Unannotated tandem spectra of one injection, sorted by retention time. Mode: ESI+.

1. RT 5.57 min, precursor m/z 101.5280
- VERY STRONG (over 70%): 56.9655
- STRONG (30 to 70%): 79.0183
- MEDIUM (10 to 30%): 70.0131 / 88.0235

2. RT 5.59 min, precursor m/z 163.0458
- VERY STRONG (over 70%): 140.0297
- STRONG (30 to 70%): 163.0457
- MEDIUM (10 to 30%): 139.9820
- WEAK (up to 10%): 80.9457 / 105.0335 / 116.9663 / 122.0190 / 138.0344

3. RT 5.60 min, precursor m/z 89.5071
- VERY STRONG (over 70%): 72.0813
- MEDIUM (10 to 30%): 61.0291
- WEAK (up to 10%): 72.0449

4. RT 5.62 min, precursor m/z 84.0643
- VERY STRONG (over 70%): 56.0502

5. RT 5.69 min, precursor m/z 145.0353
- VERY STRONG (over 70%): 122.0193
- MEDIUM (10 to 30%): 97.0079 / 145.0351
- WEAK (up to 10%): 60.9871 / 78.9975 / 121.9663

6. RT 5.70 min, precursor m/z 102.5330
- VERY STRONG (over 70%): 56.9655
- STRONG (30 to 70%): 79.0184
- MEDIUM (10 to 30%): 70.0131 / 88.0235

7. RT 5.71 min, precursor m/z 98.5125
- VERY STRONG (over 70%): 56.9655

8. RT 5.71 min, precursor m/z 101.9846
- VERY STRONG (over 70%): 56.9655
- STRONG (30 to 70%): 79.0183
- MEDIUM (10 to 30%): 70.0131 / 88.0235

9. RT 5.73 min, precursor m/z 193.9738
- VERY STRONG (over 70%): 135.0440
- MEDIUM (10 to 30%): 58.0658 / 107.0494

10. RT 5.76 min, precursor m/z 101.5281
- VERY STRONG (over 70%): 56.9655
- STRONG (30 to 70%): 79.0183
- MEDIUM (10 to 30%): 70.0131 / 88.0235

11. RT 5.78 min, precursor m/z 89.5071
- VERY STRONG (over 70%): 72.0813
- STRONG (30 to 70%): 61.0290
- WEAK (up to 10%): 70.0660 / 72.0449

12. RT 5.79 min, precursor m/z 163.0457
- VERY STRONG (over 70%): 140.0297
- STRONG (30 to 70%): 163.0456
- MEDIUM (10 to 30%): 105.0339 / 139.9818
- WEAK (up to 10%): 80.9456 / 84.9600 / 116.9664 / 122.0194 / 138.0336

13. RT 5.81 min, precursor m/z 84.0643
- VERY STRONG (over 70%): 56.0502

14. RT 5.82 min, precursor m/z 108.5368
- VERY STRONG (over 70%): 86.0068
- STRONG (30 to 70%): 67.0550
- MEDIUM (10 to 30%): 56.9654 / 77.0015
- WEAK (up to 10%): 84.0098

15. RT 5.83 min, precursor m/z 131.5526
- VERY STRONG (over 70%): 122.0193
- STRONG (30 to 70%): 86.0968 / 99.0036
- MEDIUM (10 to 30%): 97.0079
- WEAK (up to 10%): 78.9975 / 80.9931

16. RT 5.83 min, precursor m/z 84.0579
- VERY STRONG (over 70%): 56.0502 / 84.0559

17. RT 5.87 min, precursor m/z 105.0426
- VERY STRONG (over 70%): 95.0494
- STRONG (30 to 70%): 53.0393
- MEDIUM (10 to 30%): 60.9584 / 105.0445
- WEAK (up to 10%): 51.0237 / 77.0391

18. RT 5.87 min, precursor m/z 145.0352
- VERY STRONG (over 70%): 122.0193
- MEDIUM (10 to 30%): 97.0079 / 121.9662 / 145.0351
- WEAK (up to 10%): 62.9297 / 78.9975 / 104.0088

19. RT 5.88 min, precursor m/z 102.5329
- VERY STRONG (over 70%): 56.9655
- STRONG (30 to 70%): 79.0184
- MEDIUM (10 to 30%): 70.0131 / 88.0236

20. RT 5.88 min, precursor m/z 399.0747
- VERY STRONG (over 70%): 105.0337 / 197.0121 / 399.0744
- STRONG (30 to 70%): 149.0596
- MEDIUM (10 to 30%): 56.9655 / 179.0013 / 215.0225 / 220.0275 / 267.0537 / 371.0798
- WEAK (up to 10%): 84.9602 / 95.0493

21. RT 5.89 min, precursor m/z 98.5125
- VERY STRONG (over 70%): 56.9655

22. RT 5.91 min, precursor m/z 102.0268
- VERY STRONG (over 70%): 56.9655
- STRONG (30 to 70%): 79.0184
- MEDIUM (10 to 30%): 70.0131 / 88.0235

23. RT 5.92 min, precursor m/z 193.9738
- VERY STRONG (over 70%): 135.0440
- MEDIUM (10 to 30%): 58.0658 / 107.0493

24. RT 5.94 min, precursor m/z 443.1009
- VERY STRONG (over 70%): 443.1003
- STRONG (30 to 70%): 105.0337 / 149.0596 / 197.0119
- MEDIUM (10 to 30%): 56.9654 / 179.0016 / 215.0220
- WEAK (up to 10%): 163.0272 / 220.0273 / 267.0526 / 311.0788 / 415.1082

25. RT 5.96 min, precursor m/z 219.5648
- VERY STRONG (over 70%): 105.0337
- MEDIUM (10 to 30%): 56.9655 / 95.0494 / 197.0121
- WEAK (up to 10%): 53.0393 / 106.0371 / 163.0278 / 179.0014 / 215.0224

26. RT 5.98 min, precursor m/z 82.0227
- VERY STRONG (over 70%): 56.9655
- WEAK (up to 10%): 68.8831 / 79.0182

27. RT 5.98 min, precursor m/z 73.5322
- VERY STRONG (over 70%): 56.0502
- STRONG (30 to 70%): 57.0343
- WEAK (up to 10%): 55.8584

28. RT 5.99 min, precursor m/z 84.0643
- VERY STRONG (over 70%): 56.0502

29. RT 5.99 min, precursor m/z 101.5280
- VERY STRONG (over 70%): 56.9655
- STRONG (30 to 70%): 79.0183
- MEDIUM (10 to 30%): 70.0131 / 88.0235

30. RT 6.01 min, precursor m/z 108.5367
- VERY STRONG (over 70%): 86.0067
- MEDIUM (10 to 30%): 56.9655 / 67.0550
- WEAK (up to 10%): 57.0213 / 77.0016

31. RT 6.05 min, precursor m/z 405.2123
- VERY STRONG (over 70%): 382.1953
- STRONG (30 to 70%): 57.0706 / 219.1742 / 247.0546 / 285.1071 / 323.1591
- MEDIUM (10 to 30%): 203.1427 / 267.0953 / 336.1562 / 341.1694 / 359.1773
- WEAK (up to 10%): 98.9755 / 116.9860 / 187.1122 / 270.0703 / 303.1174 / 308.1208 / 405.2110

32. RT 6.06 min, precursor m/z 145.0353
- VERY STRONG (over 70%): 122.0193
- MEDIUM (10 to 30%): 97.0080 / 121.9662 / 145.0351
- WEAK (up to 10%): 62.9297 / 78.9975 / 104.0087

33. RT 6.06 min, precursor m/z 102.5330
- VERY STRONG (over 70%): 56.9655
- STRONG (30 to 70%): 79.0184
- MEDIUM (10 to 30%): 70.0131 / 88.0236

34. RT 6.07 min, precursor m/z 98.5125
- VERY STRONG (over 70%): 56.9655

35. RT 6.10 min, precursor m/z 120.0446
- VERY STRONG (over 70%): 102.0915
- WEAK (up to 10%): 85.0743 / 87.1180 / 92.0572 / 118.1389

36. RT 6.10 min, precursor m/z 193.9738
- VERY STRONG (over 70%): 135.0440
- MEDIUM (10 to 30%): 58.0658 / 107.0493

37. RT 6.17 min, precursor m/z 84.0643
- VERY STRONG (over 70%): 56.0502

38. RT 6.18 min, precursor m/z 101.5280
- VERY STRONG (over 70%): 56.9655
- STRONG (30 to 70%): 79.0183
- MEDIUM (10 to 30%): 70.0131 / 88.0235
- WEAK (up to 10%): 59.0610

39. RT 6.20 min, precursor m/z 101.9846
- VERY STRONG (over 70%): 56.9655
- STRONG (30 to 70%): 79.0184
- MEDIUM (10 to 30%): 70.0131 / 88.0235

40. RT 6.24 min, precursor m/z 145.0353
- VERY STRONG (over 70%): 122.0193
- MEDIUM (10 to 30%): 97.0079 / 121.9662 / 145.0351
- WEAK (up to 10%): 60.9871 / 62.9297 / 78.9975

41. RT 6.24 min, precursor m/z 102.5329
- VERY STRONG (over 70%): 56.9655
- STRONG (30 to 70%): 79.0184
- MEDIUM (10 to 30%): 70.0132 / 88.0235

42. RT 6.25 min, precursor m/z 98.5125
- VERY STRONG (over 70%): 56.9655

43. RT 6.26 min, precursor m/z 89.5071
- VERY STRONG (over 70%): 72.0813
- MEDIUM (10 to 30%): 61.0292
- WEAK (up to 10%): 72.0450

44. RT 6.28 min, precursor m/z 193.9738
- VERY STRONG (over 70%): 135.0440
- MEDIUM (10 to 30%): 58.0658 / 107.0493

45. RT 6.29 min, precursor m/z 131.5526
- VERY STRONG (over 70%): 86.0968 / 122.0193
- STRONG (30 to 70%): 99.0036
- MEDIUM (10 to 30%): 97.0078
- WEAK (up to 10%): 69.0705 / 69.9067 / 78.9975 / 80.9933

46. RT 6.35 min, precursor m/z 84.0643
- VERY STRONG (over 70%): 56.0502
- WEAK (up to 10%): 65.0453

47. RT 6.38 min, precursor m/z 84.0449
- VERY STRONG (over 70%): 84.0448
- MEDIUM (10 to 30%): 56.0502

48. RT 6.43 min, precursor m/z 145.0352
- VERY STRONG (over 70%): 122.0194
- MEDIUM (10 to 30%): 97.0080 / 121.9663 / 145.0352
- WEAK (up to 10%): 62.9297 / 78.9976

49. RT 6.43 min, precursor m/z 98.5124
- VERY STRONG (over 70%): 56.9655
- WEAK (up to 10%): 57.0455 / 70.0144

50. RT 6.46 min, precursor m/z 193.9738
- VERY STRONG (over 70%): 135.0440
- MEDIUM (10 to 30%): 58.0658 / 107.0493

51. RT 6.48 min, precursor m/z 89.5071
- VERY STRONG (over 70%): 72.0813
- MEDIUM (10 to 30%): 61.0289 / 72.0448
- WEAK (up to 10%): 71.9966

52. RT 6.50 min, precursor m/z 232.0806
- VERY STRONG (over 70%): 105.0337
- STRONG (30 to 70%): 84.9601 / 197.0122
- MEDIUM (10 to 30%): 56.9655 / 143.9969 / 179.0018 / 215.0229
- WEAK (up to 10%): 95.0495 / 102.9706 / 125.9865 / 174.1277 / 220.0284

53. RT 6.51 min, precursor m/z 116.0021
- VERY STRONG (over 70%): 70.0657
- WEAK (up to 10%): 56.9654 / 60.0449

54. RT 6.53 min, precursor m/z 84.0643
- VERY STRONG (over 70%): 56.0501
- WEAK (up to 10%): 74.9741 / 79.0997

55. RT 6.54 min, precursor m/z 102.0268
- VERY STRONG (over 70%): 56.9655
- STRONG (30 to 70%): 79.0183
- MEDIUM (10 to 30%): 70.0131 / 88.0234

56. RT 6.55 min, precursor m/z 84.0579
- VERY STRONG (over 70%): 56.0502 / 84.0559

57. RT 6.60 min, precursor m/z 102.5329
- VERY STRONG (over 70%): 56.9655
- STRONG (30 to 70%): 79.0183
- MEDIUM (10 to 30%): 70.0130 / 88.0235

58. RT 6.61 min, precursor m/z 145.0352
- VERY STRONG (over 70%): 122.0192
- MEDIUM (10 to 30%): 62.9297 / 97.0079 / 121.9661 / 145.0350
- WEAK (up to 10%): 78.9976 / 104.0088

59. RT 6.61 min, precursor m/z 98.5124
- VERY STRONG (over 70%): 56.9655

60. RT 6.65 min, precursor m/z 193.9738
- VERY STRONG (over 70%): 135.0439
- MEDIUM (10 to 30%): 58.0658 / 107.0492

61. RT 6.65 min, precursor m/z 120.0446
- VERY STRONG (over 70%): 102.0916
- MEDIUM (10 to 30%): 120.0448
- WEAK (up to 10%): 58.0657

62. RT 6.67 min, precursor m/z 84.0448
- VERY STRONG (over 70%): 84.0448
- MEDIUM (10 to 30%): 56.0501

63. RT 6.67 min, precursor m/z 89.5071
- VERY STRONG (over 70%): 72.0814
- STRONG (30 to 70%): 61.0291
- MEDIUM (10 to 30%): 70.9525 / 72.0451

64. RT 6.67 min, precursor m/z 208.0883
- VERY STRONG (over 70%): 84.9601
- MEDIUM (10 to 30%): 102.9705 / 125.9862 / 143.9967
- WEAK (up to 10%): 167.0126

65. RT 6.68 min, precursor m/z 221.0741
- VERY STRONG (over 70%): 90.9770
- MEDIUM (10 to 30%): 174.9846 / 198.0004
- WEAK (up to 10%): 70.8802

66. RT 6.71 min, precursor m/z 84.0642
- VERY STRONG (over 70%): 56.0502

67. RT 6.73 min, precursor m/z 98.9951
- VERY STRONG (over 70%): 56.9655

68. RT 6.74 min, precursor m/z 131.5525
- VERY STRONG (over 70%): 86.0968 / 122.0193
- STRONG (30 to 70%): 99.0035
- WEAK (up to 10%): 69.0705 / 97.0080

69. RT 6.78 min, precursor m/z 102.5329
- VERY STRONG (over 70%): 56.9655
- STRONG (30 to 70%): 79.0184
- MEDIUM (10 to 30%): 70.0131 / 88.0235

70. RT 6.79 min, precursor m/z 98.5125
- VERY STRONG (over 70%): 56.9655
- WEAK (up to 10%): 57.0454

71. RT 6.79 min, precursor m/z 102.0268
- VERY STRONG (over 70%): 56.9655
- STRONG (30 to 70%): 79.0184
- MEDIUM (10 to 30%): 70.0131 / 88.0235

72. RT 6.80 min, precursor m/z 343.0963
- VERY STRONG (over 70%): 56.9654 / 253.0741 / 297.0638
- STRONG (30 to 70%): 149.0484 / 271.0847 / 279.0529
- MEDIUM (10 to 30%): 105.0336 / 131.0380 / 147.0328 / 163.0750 / 179.0015 / 197.0118 / 235.0626 / 276.0905 / 302.0694 / 320.0798
- WEAK (up to 10%): 129.0221 / 167.0589

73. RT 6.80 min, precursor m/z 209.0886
- VERY STRONG (over 70%): 84.9601
- MEDIUM (10 to 30%): 85.9633 / 102.9705 / 125.9860 / 143.9967 / 145.0002
- WEAK (up to 10%): 56.9655 / 167.0122

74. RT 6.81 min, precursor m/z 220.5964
- VERY STRONG (over 70%): 57.0706
- STRONG (30 to 70%): 56.9655 / 90.9770 / 197.0118
- MEDIUM (10 to 30%): 130.0100 / 149.0485
- WEAK (up to 10%): 121.0049 / 129.0222 / 131.0378 / 144.0209 / 147.0326 / 153.0258 / 174.9846 / 179.0011 / 198.0006 / 215.0218

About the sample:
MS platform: Q Exactive Plus
State: OK
Method: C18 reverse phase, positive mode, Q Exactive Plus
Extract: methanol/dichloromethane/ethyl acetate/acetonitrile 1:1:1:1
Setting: city: Norman
Material: backyard soil
Title: Universtiy of Oklahoma USA soils 2019
Tags: soil, citizen science
Accession: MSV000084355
